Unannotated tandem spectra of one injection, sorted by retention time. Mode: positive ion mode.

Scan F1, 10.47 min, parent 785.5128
peak_list = [(87.0460,315),(99.0819,184),(157.1226,320),(184.0749,2871),(185.0807,256),(200.1256,193),(277.1860,189),(339.1587,191),(417.2433,430),(475.2950,215),(533.3348,253),(591.3739,248),(592.3700,275),(603.5375,564),(611.4366,229),(659.5969,378),(660.5842,191),(762.5048,227),(763.0034,282),(763.5054,315),(765.5013,208),(785.5155,10000)]

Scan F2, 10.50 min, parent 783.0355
peak_list = [(87.0460,4097),(148.9967,9897),(157.1250,3140),(184.0769,10000),(203.1281,3071),(337.1047,3345),(417.2474,3105),(475.2888,4880),(476.2916,3618),(533.3249,4131),(591.3806,4333),(611.4390,3174),(653.5541,7373),(654.5408,3345),(659.6012,7271),(660.6055,4812),(707.4564,4436),(762.5084,8804),(763.0139,3174),(763.5176,3960),(779.5622,7031),(780.5503,7168)]

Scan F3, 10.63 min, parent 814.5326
peak_list = [(157.1190,170),(184.0751,241),(200.1248,306),(258.1624,241),(337.1111,183),(417.2447,264),(475.2888,690),(533.3284,426),(591.3795,388),(592.3778,297),(631.5574,228),(650.4276,203),(673.6110,547),(674.6121,284),(707.4564,257),(791.5293,295),(792.0513,170),(814.5350,10000)]

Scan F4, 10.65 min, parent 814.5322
peak_list = [(87.0431,271),(99.0814,178),(184.0717,345),(337.1024,362),(359.2150,155),(417.2424,209),(475.2869,265),(476.2964,271),(533.3331,403),(591.3695,439),(592.3796,203),(649.4092,358),(673.6171,496),(674.6028,277),(707.4592,410),(708.4576,197),(765.4973,296),(791.5239,490),(792.0369,236),(812.5450,174),(812.5835,201),(814.5345,10000)]

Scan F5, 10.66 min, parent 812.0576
peak_list = [(200.1225,4329),(203.1272,4285),(337.1088,3362),(337.1733,4160),(417.2508,6260),(475.2901,6680),(533.3327,10000),(591.3788,5000),(649.4077,3992),(650.4182,4075),(673.6060,4075),(707.4576,6470)]

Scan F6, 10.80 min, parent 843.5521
peak_list = [(87.0455,245),(99.0817,247),(117.0928,173),(200.1200,326),(287.6889,166),(316.2041,186),(417.2449,225),(475.2893,437),(533.3362,284),(534.3379,197),(591.3777,531),(592.3752,216),(649.4099,210),(707.4589,409),(708.4699,267),(765.4994,269),(824.5267,194),(841.0751,210),(841.5716,194),(843.5551,10000)]

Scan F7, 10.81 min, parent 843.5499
peak_list = [(87.0444,593),(157.1213,279),(184.0716,173),(200.1248,307),(203.1255,251),(337.1062,197),(417.2477,504),(475.2931,420),(533.3295,556),(591.3770,406),(649.4146,339),(650.4172,189),(707.4669,225),(708.4603,205),(765.4925,205),(775.5272,159),(820.5685,223),(821.0483,320),(823.5376,283),(841.0801,163),(841.5064,167),(843.5533,10000)]

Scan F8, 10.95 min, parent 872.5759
peak_list = [(87.0439,657),(200.1214,430),(417.2441,343),(475.2932,439),(533.3328,371),(534.3312,188),(591.3768,692),(649.4097,384),(705.4410,157),(707.4610,424),(765.5010,428),(766.5159,161),(870.0965,331),(870.5886,200),(872.5777,10000)]

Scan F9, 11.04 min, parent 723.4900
peak_list = [(147.1183,535),(148.9973,10000),(183.0426,1037),(443.2570,535),(467.2522,927),(468.2642,580),(573.4891,1377),(575.5036,3359),(576.4991,750),(577.5073,652),(578.5201,594),(595.4677,2341),(596.4736,1461),(597.4877,5474),(598.4915,2322),(599.5039,2720),(600.5084,874),(601.4739,528),(601.5141,809),(685.4250,568),(721.4816,3040),(723.4932,6855)]

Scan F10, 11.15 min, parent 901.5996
peak_list = [(87.0447,478),(99.0799,172),(157.1253,184),(200.1193,428),(359.2041,327),(417.2495,349),(475.2868,608),(533.3266,308),(591.3681,661),(649.4190,414),(707.4498,258),(708.4515,196),(765.4905,248),(766.5157,174),(767.5101,203),(823.5408,325),(824.5400,159),(881.5770,430),(899.1185,378),(899.6130,347),(901.5965,10000)]

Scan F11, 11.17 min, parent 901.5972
peak_list = [(87.0429,207),(99.0790,179),(200.1169,186),(203.1232,195),(258.1661,184),(319.2165,181),(417.2532,494),(475.2857,292),(533.3344,485),(591.3799,447),(649.4151,464),(707.4532,377),(765.5082,240),(766.4961,188),(823.5580,221),(899.1128,487),(899.6258,214),(901.5968,10000)]

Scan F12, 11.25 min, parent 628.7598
peak_list = [(380.7450,338),(429.2818,311),(438.2802,370),(447.2898,315),(505.3380,366),(625.3901,492),(626.4143,327),(628.7593,10000)]

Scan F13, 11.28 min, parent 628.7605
peak_list = [(331.2002,468),(467.3000,422),(475.3069,468),(625.3937,401),(628.7574,10000)]

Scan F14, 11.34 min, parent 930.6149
peak_list = [(87.0405,179),(157.1225,279),(229.1456,174),(399.2278,272),(417.2500,298),(475.2810,230),(533.3273,243),(534.3290,291),(591.3665,298),(649.4115,353),(650.4208,221),(707.4575,445),(765.5041,381),(766.5113,221),(823.5203,234),(881.5917,221),(928.1305,428),(928.6297,281),(930.6192,10000)]

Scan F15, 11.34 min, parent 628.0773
peak_list = [(625.0396,5508),(625.3192,1730),(625.3793,1797),(626.3576,1139),(628.0764,10000)]

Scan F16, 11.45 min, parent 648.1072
peak_list = [(313.1970,507),(337.1056,10000),(338.1081,1516),(380.2528,488),(467.3112,436),(621.4189,526),(648.1032,7529)]

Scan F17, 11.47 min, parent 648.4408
peak_list = [(337.1034,9556),(338.1086,1144),(447.2925,373),(648.4418,10000)]

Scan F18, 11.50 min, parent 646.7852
peak_list = [(117.0932,614),(337.1042,10000),(380.7466,578),(447.2943,571),(481.3010,578),(525.3486,821),(563.3747,871),(621.4209,557),(632.0900,750),(632.4203,657)]

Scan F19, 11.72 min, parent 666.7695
peak_list = [(394.2464,456),(452.2892,423),(533.3291,566),(568.3656,682),(591.3707,429),(636.4346,500),(651.4394,616),(651.7699,418),(666.7679,10000)]

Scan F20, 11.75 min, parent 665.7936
peak_list = [(417.2482,6465),(423.2570,5913),(438.2899,6035),(452.2763,4939),(510.8243,5366),(533.3260,10000),(591.3788,4878),(621.4260,5732),(651.4466,8843),(651.7686,6953),(652.1108,4878),(663.4652,7378),(663.5281,5913)]

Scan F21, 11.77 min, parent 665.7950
peak_list = [(136.0618,6548),(380.2491,5498),(452.2796,6372),(475.2856,7134),(481.3121,6958),(533.3273,6782),(621.4195,5498),(651.4368,7954),(651.7812,10000),(652.1055,8423),(663.4360,5322)]

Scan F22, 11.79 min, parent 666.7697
peak_list = [(87.0456,545),(337.1059,705),(389.2477,600),(394.2402,490),(409.2672,688),(423.2658,424),(443.2811,523),(452.2660,446),(468.3198,485),(475.2928,424),(495.2794,496),(496.3246,430),(568.8795,441),(597.3868,512),(621.4217,446),(632.4232,435),(651.4393,579),(651.7733,776),(666.7703,10000)]

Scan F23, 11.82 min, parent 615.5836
peak_list = [(337.1064,254),(615.5821,10000)]

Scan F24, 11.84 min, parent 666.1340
peak_list = [(229.1418,413),(383.1430,872),(439.2011,2240),(440.2097,924),(495.2668,10000),(496.2701,3503),(497.2811,470),(551.3294,6567),(552.3337,3906),(553.3365,1227),(607.3900,4746),(608.3940,2198),(609.3981,585),(647.4095,439),(651.7646,501),(652.0880,433),(663.4559,2455),(664.4603,1196)]

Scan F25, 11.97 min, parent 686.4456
peak_list = [(394.2479,368),(452.2873,480),(481.3099,511),(539.3469,305),(559.5117,540),(591.3743,266),(670.7762,487),(671.1203,347),(671.7885,357),(683.4271,308),(686.4467,10000)]

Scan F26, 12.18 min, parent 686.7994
peak_list = [(394.2553,500),(438.2812,422),(467.8143,522),(615.4946,489),(670.7858,500),(686.7993,10000)]

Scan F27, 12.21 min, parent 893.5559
peak_list = [(538.2380,306),(539.2433,10000),(540.2437,4497),(541.2474,504),(583.2252,482),(614.2524,403),(615.2565,3071),(616.2632,1086),(617.2630,399),(893.5533,4624)]

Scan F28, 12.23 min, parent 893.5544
peak_list = [(539.2414,10000),(540.2450,3503),(541.2473,676),(583.2291,340),(614.2554,323),(615.2554,2517),(616.2601,1283),(893.5544,3218)]

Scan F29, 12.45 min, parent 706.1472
peak_list = [(291.2342,521),(337.0991,672),(365.1350,1440),(409.2685,611),(409.7694,493),(467.3076,712),(706.1439,10000)]

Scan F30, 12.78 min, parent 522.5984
peak_list = [(270.3146,278),(522.5976,10000)]

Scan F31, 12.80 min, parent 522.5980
peak_list = [(270.3142,284),(522.5984,10000)]

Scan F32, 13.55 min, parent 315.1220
peak_list = [(102.9679,407),(105.0341,4312),(149.0588,10000),(150.0646,1091),(174.9007,1133),(192.9111,1195),(210.9172,710),(248.9008,538),(266.9071,621),(284.9238,517)]

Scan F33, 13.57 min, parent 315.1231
peak_list = [(84.9597,557),(105.0327,3406),(149.0260,460),(149.0593,10000),(150.0629,1104),(174.8984,771),(192.9131,837),(210.9208,684),(226.8911,456),(230.8893,429),(250.8880,368),(266.9112,478)]

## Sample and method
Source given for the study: food metagenome
MS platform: maXis
Food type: Lavendar
Material: lavender
Method: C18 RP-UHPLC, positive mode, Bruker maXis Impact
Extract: ethanol
Setting: food
Title: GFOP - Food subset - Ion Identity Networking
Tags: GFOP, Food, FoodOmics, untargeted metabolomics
